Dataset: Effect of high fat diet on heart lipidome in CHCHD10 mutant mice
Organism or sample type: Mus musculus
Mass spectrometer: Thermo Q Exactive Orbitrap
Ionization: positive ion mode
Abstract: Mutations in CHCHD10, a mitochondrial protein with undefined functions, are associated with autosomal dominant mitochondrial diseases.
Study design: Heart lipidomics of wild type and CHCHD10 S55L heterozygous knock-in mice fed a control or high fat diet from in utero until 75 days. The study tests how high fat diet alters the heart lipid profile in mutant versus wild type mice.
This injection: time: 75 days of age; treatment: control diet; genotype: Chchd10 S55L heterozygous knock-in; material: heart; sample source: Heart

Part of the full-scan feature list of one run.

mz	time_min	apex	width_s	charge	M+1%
973.7596	24.37	2.4e5	7	1	63
808.5825	24.37	2.1e5	12	1	59
512.4153	24.37	2.0e5	11	-	-
856.7743	24.39	1.1e6	10	1	59
957.7853	24.39	9.9e5	11	1	41
1010.9082	24.39	7.7e5	14	1	76
815.7079	24.39	7.3e5	11	1	59
841.7246	24.39	6.5e5	11	1	54
893.7550	24.39	4.3e5	8	1	69
1036.9247	24.39	3.4e5	8	1	98
830.7644	24.39	3.3e5	6	-	-
815.6716	24.39	3.2e5	12	-	-
550.6279	24.39	2.9e5	21	-	-
1022.9088	24.39	2.7e5	6	-	-
649.5180	24.39	2.2e5	8	-	-
565.5182	24.39	2.0e5	7	-	-
978.8449	24.41	4.0e6	18	1	74
931.7707	24.41	1.9e6	13	1	51
947.7453	24.41	4.8e5	11	1	68
537.4872	24.41	3.1e5	11	1	46
751.5614	24.41	2.9e5	14	-	-
911.7451	24.41	2.9e5	5	1	66
983.8000	24.41	2.7e5	8	-	-
880.7748	24.43	1.2e6	8	-	-
688.6019	24.43	1.1e6	7	1	61
964.8296	24.43	3.7e5	13	-	-
780.7425	24.43	2.8e5	8	-	-
623.5027	24.43	1.9e5	8	-	-
535.5076	24.43	1.8e5	11	-	-
758.5689	24.45	1.3e6	6	1	34
784.5836	24.45	8.0e5	11	-	-
744.5533	24.45	5.7e5	11	-	-
748.5275	24.45	3.6e5	8	-	-
837.7308	24.45	3.3e5	11	-	-
834.6002	24.45	3.3e5	5	-	-
836.7298	24.45	2.8e5	6	-	-
610.1833	24.45	2.6e5	12	-	-
889.7611	24.45	2.5e5	6	-	-
676.0025	24.45	2.0e5	12	-	-
987.9126	24.47	3.7e6	12	1	37
944.8627	24.47	2.6e6	13	-	-
806.7584	24.47	9.7e5	10	1	53
960.8361	24.47	8.4e5	17	1	62
992.7488	24.47	5.8e5	7	1	83
888.8703	24.47	5.2e5	8	-	-
939.7751	24.47	4.3e5	11	1	80
695.0107	24.47	3.4e5	185	-	-
986.8521	24.47	3.4e5	25	-	-
972.8937	24.49	3.1e6	13	1	67
899.7350	24.49	5.4e5	11	-	-
661.9513	24.49	5.1e5	23	-	-
1040.8953	24.49	4.4e5	10	-	-
736.0620	24.49	4.0e5	189	-	-
920.8610	24.51	2.9e6	12	-	-
923.7453	24.51	1.8e6	14	1	73
1004.8600	24.51	1.6e6	14	1	89
933.8651	24.51	1.5e6	11	-	-
372.3189	24.51	1.2e6	269	-	-
998.9076	24.51	5.8e5	16	-	-
1030.8760	24.51	4.8e5	19	-	-
561.5234	24.51	4.7e5	13	-	-
891.7783	24.51	4.0e5	6	-	-
966.8458	24.51	3.8e5	13	-	-
551.5027	24.53	2.5e6	10	1	46
871.7145	24.53	1.1e6	11	-	-
872.7190	24.53	9.8e5	8	1	35
966.7340	24.53	9.2e5	13	1	81
1046.8572	24.53	6.3e5	10	1	65
940.8297	24.53	6.2e5	25	-	-
1014.8786	24.53	3.7e5	10	1	90
629.5494	24.53	2.2e5	14	-	-
918.8465	24.55	2.9e6	14	1	70
897.7290	24.55	2.2e6	13	1	63
933.7859	24.55	1.6e6	17	-	-
940.7161	24.55	4.5e5	11	-	-
768.5526	24.55	4.2e5	25	-	-
845.6994	24.55	3.3e5	10	-	-
698.2551	24.55	1.9e5	172	-	-
1006.7033	24.55	1.8e5	16	-	-
882.7909	24.57	3.5e6	10	1	80
892.8281	24.57	2.0e6	19	1	69
829.7270	24.57	1.8e6	12	1	50
921.8657	24.57	1.8e6	11	1	42
908.8609	24.57	1.3e6	11	1	55
913.7600	24.57	9.0e5	12	1	83
907.8457	24.57	8.8e5	8	-	-
850.7168	24.57	6.1e5	12	-	-
858.7512	24.57	3.7e5	10	-	-
1031.8813	24.57	3.7e5	14	-	-
988.8650	24.57	3.5e5	29	-	-
999.9127	24.57	3.4e5	17	-	-
630.6178	24.57	3.1e5	11	-	-
815.6736	24.57	2.8e5	7	-	-
987.8580	24.57	1.9e5	22	-	-
1012.9232	24.59	6.2e5	18	1	88
887.7462	24.59	4.5e5	10	1	79
579.5324	24.59	3.9e5	10	-	-
992.9001	24.59	3.1e5	6	-	-
766.5357	24.59	2.7e5	6	-	-
625.5183	24.59	2.6e5	24	-	-
719.5724	24.61	8.4e5	8	1	51
738.0589	24.61	4.3e5	172	-	-
697.5906	24.61	3.7e5	7	1	49
949.7586	24.61	2.6e5	17	1	80
678.0006	24.61	2.4e5	144	-	-
614.4832	24.61	2.3e5	16	-	-
634.5390	24.61	2.2e5	13	-	-
853.7266	24.61	2.2e5	18	-	-
846.7894	24.61	2.0e5	5	-	-
896.8531	24.61	2.0e5	6	-	-
526.4317	24.63	3.3e5	168	-	-
735.5467	24.63	2.5e5	8	-	-
915.7757	24.65	1.0e6	16	1	61
893.7926	24.65	6.6e5	8	1	59
660.9529	24.65	3.9e5	168	-	-
879.7405	24.65	3.9e5	15	-	-
576.5061	24.65	2.7e5	12	-	-
676.0025	24.65	2.4e5	7	-	-
611.5399	24.65	2.1e5	8	-	-
837.7292	24.65	2.1e5	10	-	-
651.5333	24.65	2.1e5	8	-	-
389.3456	24.65	2.0e5	174	-	-
858.7897	24.67	3.4e6	11	1	63
1006.8752	24.67	7.0e5	24	-	-
959.8026	24.67	6.8e5	12	1	48
664.6022	24.67	6.4e5	10	1	40
863.7450	24.67	4.4e5	10	1	51
994.9149	24.67	3.3e5	15	1	93
1038.9395	24.67	2.8e5	10	-	-
634.6856	24.67	2.1e5	7	-	-
772.2739	24.67	2.0e5	167	-	-
922.8233	24.67	1.9e5	11	1	49
916.8306	24.69	3.9e6	11	1	68
980.8604	24.69	2.6e6	16	1	67
832.7740	24.69	1.6e6	11	1	60
889.7613	24.69	5.7e5	12	1	60
895.7689	24.69	4.5e5	11	-	-
843.7394	24.69	4.0e5	12	1	64
869.7556	24.69	3.5e5	10	-	-
921.7865	24.69	2.7e5	11	-	-
313.2735	24.69	2.1e5	103	-	-
962.8518	24.72	8.0e5	21	-	-
985.8184	24.72	1.9e5	10	-	-
1007.8803	24.74	4.7e5	24	-	-
1039.9441	24.74	2.0e5	10	-	-
728.6333	24.74	1.9e5	6	-	-
589.5552	24.76	5.7e5	11	1	52
587.5392	24.78	8.6e5	10	1	38
891.7756	24.78	7.3e5	12	1	63
813.7295	24.78	3.1e5	11	1	72
970.9160	24.78	2.1e5	8	1	89
808.7738	24.80	2.3e6	10	1	63
563.5395	24.80	1.5e6	12	1	50
673.5911	24.80	1.0e6	8	1	42
535.5082	24.80	6.8e5	10	1	41
843.7791	24.80	6.7e5	11	1	69
944.9010	24.80	5.6e5	7	1	79
711.5459	24.80	4.8e5	10	1	67
918.8836	24.80	3.5e5	8	1	64
791.7474	24.80	2.1e5	7	-	-
892.8684	24.80	2.0e5	5	-	-
695.5728	24.82	2.3e6	8	1	47
865.7608	24.82	1.7e6	10	1	56
561.5236	24.82	1.1e6	11	1	42
1014.9396	24.82	9.7e5	12	1	64
839.7451	24.82	9.1e5	11	1	60
963.8554	24.82	5.8e5	19	-	-
782.7586	24.82	5.2e5	10	1	53
961.8189	24.82	3.4e5	19	-	-
817.7620	24.82	3.1e5	11	1	58
509.4924	24.82	3.1e5	8	-	-
1032.8904	24.82	2.9e5	28	1	65
631.5652	24.82	2.8e5	12	1	52
383.3304	24.82	2.5e5	15	-	-
968.8565	24.82	2.5e5	19	-	-
732.6648	24.82	2.0e5	8	-	-
935.8010	24.84	2.0e6	12	-	-
1000.9252	24.84	6.1e5	12	1	80
951.7772	24.84	4.7e5	10	1	70
482.4055	24.84	3.2e5	175	-	-
796.6302	24.84	2.5e5	18	-	-
610.1846	24.84	1.9e5	163	-	-
988.9245	24.86	2.5e6	12	1	62
974.9099	24.86	1.6e6	12	1	68
537.5228	24.86	7.2e5	11	1	44
905.7432	24.86	3.0e5	6	-	-
905.9280	24.86	3.0e5	10	-	-
1121.9975	24.86	2.8e5	90	-	-
989.8706	24.86	2.3e5	17	-	-
936.8380	24.88	3.4e6	25	1	74
948.8928	24.88	1.3e6	12	1	66
605.5499	24.88	1.1e6	11	1	49
925.7603	24.88	1.0e6	11	1	63
994.7633	24.88	4.7e5	10	1	60
962.9087	24.90	2.0e6	11	1	63
920.8600	24.90	1.1e6	15	1	63
899.7451	24.90	7.5e5	11	1	66
941.7922	24.90	3.9e5	21	1	79
968.7488	24.90	3.8e5	10	1	71
879.7467	24.90	2.4e5	11	-	-
